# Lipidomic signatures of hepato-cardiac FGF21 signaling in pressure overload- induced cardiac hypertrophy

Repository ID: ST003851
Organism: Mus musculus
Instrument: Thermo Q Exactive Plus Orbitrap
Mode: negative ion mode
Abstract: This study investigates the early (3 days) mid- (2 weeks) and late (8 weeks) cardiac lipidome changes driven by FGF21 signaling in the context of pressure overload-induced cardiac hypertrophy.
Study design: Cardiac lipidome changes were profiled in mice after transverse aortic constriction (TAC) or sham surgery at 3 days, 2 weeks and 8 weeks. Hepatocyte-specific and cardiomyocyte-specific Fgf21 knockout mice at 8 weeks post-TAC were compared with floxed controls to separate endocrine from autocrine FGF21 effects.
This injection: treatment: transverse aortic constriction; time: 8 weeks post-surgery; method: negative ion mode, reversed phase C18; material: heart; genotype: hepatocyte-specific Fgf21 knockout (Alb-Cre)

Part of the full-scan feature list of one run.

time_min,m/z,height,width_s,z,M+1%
3.14,245.9032,6.5e4,85,-,-
3.15,214.8508,6.3e4,187,-,-
3.16,212.9973,6.2e4,37,-,-
3.17,178.8577,1.6e5,11,-,-
3.18,815.4880,2.2e5,4,1,37
3.18,918.5727,9.1e4,6,1,47
3.20,218.8773,1.3e5,24,-,-
3.20,511.2773,1.0e5,4,-,-
3.22,465.3410,9.2e4,8,-,-
3.22,176.8582,7.5e4,4,-,-
3.27,830.5201,9.8e4,14,1,52
3.27,206.9719,9.1e4,46,-,-
3.29,866.5562,1.5e5,9,1,48
3.31,864.5411,1.1e5,4,-,-
3.34,838.5252,2.0e5,13,1,60
3.34,791.4878,1.0e5,4,1,46
3.37,818.5564,8.1e4,4,-,-
3.39,624.4250,2.9e5,5,1,40
3.39,762.6008,1.2e5,14,1,53
3.39,650.4410,1.0e5,5,-,-
3.40,245.0041,7.2e4,11,-,-
3.41,839.6195,8.7e4,15,1,53
3.44,860.5664,1.7e5,9,1,62
3.44,767.4875,9.3e4,4,-,-
3.44,176.8582,6.1e4,8,-,-
3.44,836.5573,5.9e4,8,-,-
3.45,908.5673,1.1e5,14,1,63
3.45,778.5042,1.0e5,8,1,51
3.45,173.8812,9.6e4,87,-,-
3.45,551.0335,6.6e4,23,-,-
3.46,858.5516,2.8e5,5,1,46
3.46,776.4882,8.9e4,5,1,63
3.49,917.5410,1.0e5,5,-,-
3.50,866.5223,7.9e4,4,-,-
3.50,746.4988,7.7e4,7,-,-
3.51,184.8887,3.5e5,92,-,-
3.53,821.5179,2.9e5,10,-,-
3.54,178.8577,1.5e5,19,-,-
3.54,176.8583,7.6e4,7,-,-
3.55,204.9396,3.9e5,43,-,-
3.55,884.5671,1.4e5,9,1,54
3.55,479.3568,1.2e5,9,1,35
3.56,802.5041,8.0e4,9,-,-
3.57,602.4467,7.4e4,4,-,-
3.57,230.9882,5.9e4,23,-,-
3.60,866.5562,1.5e5,22,1,49
3.60,633.4380,1.0e5,5,-,-
3.61,259.0009,1.0e5,7,-,-
3.61,210.8479,1.0e5,41,-,-
3.61,822.5259,9.2e4,19,-,-
3.61,201.8487,6.1e4,12,-,-
3.61,300.8656,5.9e4,89,-,-
3.63,383.1903,4.0e5,4,1,18
3.63,399.1849,3.2e5,4,-,-
3.63,859.5882,2.9e5,11,1,60
3.63,177.8589,1.6e5,181,-,-
3.63,461.1446,1.6e5,4,-,-
3.63,174.8598,1.5e5,188,-,-
3.63,746.6145,1.4e5,62,-,-
3.63,459.1437,1.2e5,4,-,-
3.63,304.8660,1.2e5,121,-,-
3.63,458.1452,1.2e5,4,-,-
3.63,182.8606,9.9e4,138,-,-
3.63,455.1461,8.6e4,4,-,-
3.63,460.1455,7.8e4,4,-,-
3.63,465.1752,6.7e4,4,-,-
3.66,855.5034,9.2e4,4,-,-
3.66,209.0035,6.0e4,35,-,-
3.67,858.5514,2.4e5,7,1,49
3.68,604.4623,2.5e5,4,1,34
3.68,338.8580,2.5e5,124,-,-
3.68,178.8577,1.6e5,5,-,-
3.68,870.5302,1.3e5,6,1,45
3.68,917.5410,8.3e4,6,1,42
3.68,830.5202,6.5e4,16,1,74
3.68,401.8817,5.9e4,26,-,-
3.69,209.8491,9.0e4,187,-,-
3.69,298.8673,7.3e4,88,-,-
3.71,536.3879,6.0e4,13,-,-
3.77,762.5087,7.2e4,5,-,-
3.77,244.8291,6.1e4,53,-,-
3.78,178.8577,1.4e5,6,-,-
3.79,161.8928,3.5e5,55,-,-
3.81,882.5514,2.4e5,8,-,-
3.84,793.5033,2.8e5,5,-,-
3.84,219.8322,6.0e4,113,-,-
3.85,804.5195,2.8e5,11,1,51
3.86,867.5191,3.0e5,5,1,62
3.86,662.4648,7.4e4,3,-,-
3.87,161.8928,3.5e5,11,-,-
3.87,330.8576,3.3e5,75,-,-
3.87,843.5191,2.2e5,4,1,49
3.87,782.4775,1.6e5,6,1,53
3.87,302.8653,9.4e4,170,-,-
3.87,854.4987,7.2e4,6,1,65
3.89,796.5148,7.2e4,8,-,-
3.90,332.8559,2.3e5,122,-,-
3.90,819.5193,2.1e5,5,-,-
3.90,858.5515,9.4e4,9,1,48
3.91,905.5196,9.0e4,4,1,66
